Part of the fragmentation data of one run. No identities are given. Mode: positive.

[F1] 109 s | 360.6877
Ion m/z: 116.064 360.689 110.065 129.098 84.038 289.156 86.089 303.158 251.149 84.070 176.113 166.052 183.112 132.103
Rel. Int.: 100 97 49 41 36 32 27 21 19 17 16 14 14 12

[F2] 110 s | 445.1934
Ion m/z: 147.072 102.049 84.037 213.121 130.045 86.088 142.082 195.112 258.108 227.104 443.248 229.117 344.183 241.079
Rel. Int.: 100 62 47 46 44 27 25 24 23 22 21 17 15 14

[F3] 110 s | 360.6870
Ion m/z: 116.065 110.067 84.038 129.097 360.689 86.088 84.073 289.156 235.118 136.068 199.107 147.071 102.047 201.119
Rel. Int.: 100 65 58 54 33 30 21 19 18 18 15 14 14 13

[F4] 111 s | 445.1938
Ion m/z: 147.072 102.049 84.037 130.045 213.119 241.081 142.083 299.123 128.101 443.248 84.073 133.054 129.099 148.077
Rel. Int.: 100 88 80 46 36 33 25 23 22 21 20 16 15 14

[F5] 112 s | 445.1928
Ion m/z: 147.072 102.049 130.046 84.037 213.121 258.108 142.081 299.126 241.083 201.121 128.101 443.241 195.109 344.180
Rel. Int.: 100 67 47 43 24 22 20 18 16 13 12 11 10 9

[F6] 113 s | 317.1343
Ion m/z: 148.057 142.081 84.037 116.066 130.043 86.090 102.048 143.115 194.116 286.165 129.098 84.074 110.065 173.125
Rel. Int.: 100 72 57 46 43 33 30 27 26 25 22 20 19 15

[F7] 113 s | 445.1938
Ion m/z: 147.071 102.049 130.046 84.037 258.106 299.119 241.080 101.064 244.130 229.152 148.076 86.088 142.081 344.190
Rel. Int.: 100 92 69 55 30 21 20 19 19 18 17 13 12 11

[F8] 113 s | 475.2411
Ion m/z: 475.242 86.089 376.169 344.144 231.094 343.192 342.184 245.075 201.116 217.079 229.107 102.047 247.107 203.103
Rel. Int.: 100 82 65 57 46 37 32 31 30 29 28 27 26 23

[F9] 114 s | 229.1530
Ion m/z: 181.095 229.153 125.065 153.097 182.096 153.058 212.034 86.090 84.035 183.147 141.098 158.026 214.080 181.202
Rel. Int.: 100 47 35 10 10 8 6 6 6 5 4 4 4 3

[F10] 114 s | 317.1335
Ion m/z: 148.056 142.082 102.048 84.038 130.045 86.090 173.091 84.073 159.108 286.163 173.123 201.120 129.095 116.065
Rel. Int.: 100 60 36 31 22 14 14 12 12 12 11 11 10 10

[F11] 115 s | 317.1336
Ion m/z: 148.056 142.083 130.045 84.037 159.110 102.049 116.064 86.091 198.126 173.125 120.076 143.112 143.086 136.070
Rel. Int.: 100 62 44 41 34 34 24 18 17 16 15 12 11 10

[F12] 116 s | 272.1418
Ion m/z: 84.037 86.090 143.113 130.044 241.079 102.050 259.064 144.114 84.072 258.104 148.056 115.084 85.021 198.121
Rel. Int.: 100 46 39 35 20 14 12 11 10 10 9 9 8 8

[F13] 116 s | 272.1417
Ion m/z: 115.080 84.037 130.044 86.089 143.113 226.116 241.079 259.065 235.063 102.047 198.121 171.106 148.059 158.009
Rel. Int.: 100 99 96 95 95 61 53 36 30 28 26 21 21 19

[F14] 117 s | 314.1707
Ion m/z: 197.125 86.089 90.048 84.036 148.056 142.083 129.061 198.126 199.178 225.120 169.127 102.049 116.067 129.096
Rel. Int.: 100 62 32 27 27 19 17 14 10 10 9 8 7 6

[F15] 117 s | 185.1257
Ion m/z: 185.125 86.089 157.129 112.103 140.101 114.084 113.109 158.130 87.092 161.044 84.076 114.957 126.016 116.935
Rel. Int.: 100 76 16 10 8 6 6 4 4 4 3 3 3 2

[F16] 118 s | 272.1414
Ion m/z: 84.035 86.090 259.066 143.112 130.044 235.064 226.107 198.125 211.144 176.100 110.063 181.092 241.088 116.063
Rel. Int.: 100 91 81 78 56 51 29 29 26 24 21 20 19 18

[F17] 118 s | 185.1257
Ion m/z: 185.125 86.088 112.107 140.102 157.134 141.115 86.055 87.080 136.044 161.066 160.969 133.057 99.072 115.047
Rel. Int.: 100 39 18 13 10 3 3 2 2 2 2 2 2 2

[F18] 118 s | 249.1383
Ion m/z: 155.077 127.081 213.084 86.088 110.065 84.074 240.171 116.031 230.119 141.095 134.054 214.081 157.085 138.073
Rel. Int.: 100 77 66 45 21 19 17 14 14 12 12 12 10 9

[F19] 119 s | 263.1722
Ion m/z: 157.130 244.164 86.089 116.064 120.074 147.109 185.126 171.109 245.167 158.133 126.051 130.081 84.075 226.155
Rel. Int.: 100 74 66 28 27 12 12 10 9 9 8 7 6 5

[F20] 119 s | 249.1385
Ion m/z: 155.077 127.082 213.087 115.080 240.171 86.090 84.072 133.056 230.106 156.080 128.085 169.111 87.047 88.033
Rel. Int.: 100 52 25 12 10 9 9 8 8 8 7 7 6 6

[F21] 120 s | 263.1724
Ion m/z: 86.088 157.130 120.075 244.163 116.063 129.095 147.108 84.074 185.126 158.131 126.047 245.174 130.080 98.055
Rel. Int.: 100 85 72 70 45 20 18 15 15 15 12 12 8 7

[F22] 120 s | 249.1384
Ion m/z: 155.077 127.082 213.086 86.090 88.032 240.168 87.048 214.087 169.112 156.081 133.056 115.071 99.003 230.111
Rel. Int.: 100 79 37 25 22 16 12 11 8 8 7 7 7 6

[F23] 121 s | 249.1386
Ion m/z: 127.081 155.078 213.086 86.089 240.170 88.032 133.058 156.083 230.111 183.146 231.116 99.002 115.078 169.107
Rel. Int.: 100 96 46 31 22 21 14 14 13 12 12 10 10 7

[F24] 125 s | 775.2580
Ion m/z: 775.258 677.279 282.109 254.111 658.179 233.092 264.095 171.072 678.283 431.160 181.059 330.112 104.046 417.197
Rel. Int.: 100 40 27 25 25 22 21 19 18 17 16 14 13 12

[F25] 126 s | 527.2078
Ion m/z: 201.119 429.230 527.207 86.088 229.115 299.097 203.098 183.109 102.048 330.162 266.147 312.152 428.142 332.142
Rel. Int.: 100 78 63 40 35 32 28 24 23 23 23 22 19 17

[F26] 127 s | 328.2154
Ion m/z: 116.062 185.159 86.087 213.153 183.142 211.137 229.149 186.160 214.156 133.054 117.066 184.145 212.143 271.165
Rel. Int.: 100 65 43 34 27 18 15 8 5 4 4 4 4 3

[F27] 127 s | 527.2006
Ion m/z: 201.117 429.226 527.200 203.096 86.087 183.105 229.112 299.093 126.047 266.143 129.094 168.057 332.138 312.148
Rel. Int.: 100 77 58 58 55 45 41 39 34 31 30 27 25 23

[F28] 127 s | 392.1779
Ion m/z: 245.108 392.174 120.073 84.071 86.087 217.120 246.109 173.083 129.094 148.052 84.035 244.122 199.101 102.045
Rel. Int.: 100 35 27 23 15 14 13 11 10 8 6 5 5 4

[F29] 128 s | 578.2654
Ion m/z: 229.145 575.261 350.125 120.038 376.177 331.149 428.199 578.266 245.119 576.266 120.071 332.116 217.123 148.032
Rel. Int.: 100 85 80 61 56 49 46 44 41 38 31 31 27 26

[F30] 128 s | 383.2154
Ion m/z: 229.145 286.165 383.215 155.072 127.077 197.119 183.139 230.146 86.085 287.170 337.212 169.124 211.134 189.113
Rel. Int.: 100 85 77 26 25 12 12 11 11 9 7 7 6 6

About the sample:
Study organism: Homo sapiens
Instrument: maXis
Preparation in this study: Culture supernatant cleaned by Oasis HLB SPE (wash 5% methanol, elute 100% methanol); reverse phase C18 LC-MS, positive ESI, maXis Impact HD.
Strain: Staphylococcus epidermidis E13A
Extract: SPE, 100% methanol elution
Setting: aerobic
Material: culture supernatant
Method: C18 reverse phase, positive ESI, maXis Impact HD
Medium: tryptic soy broth
Dataset: HMP cultures full set
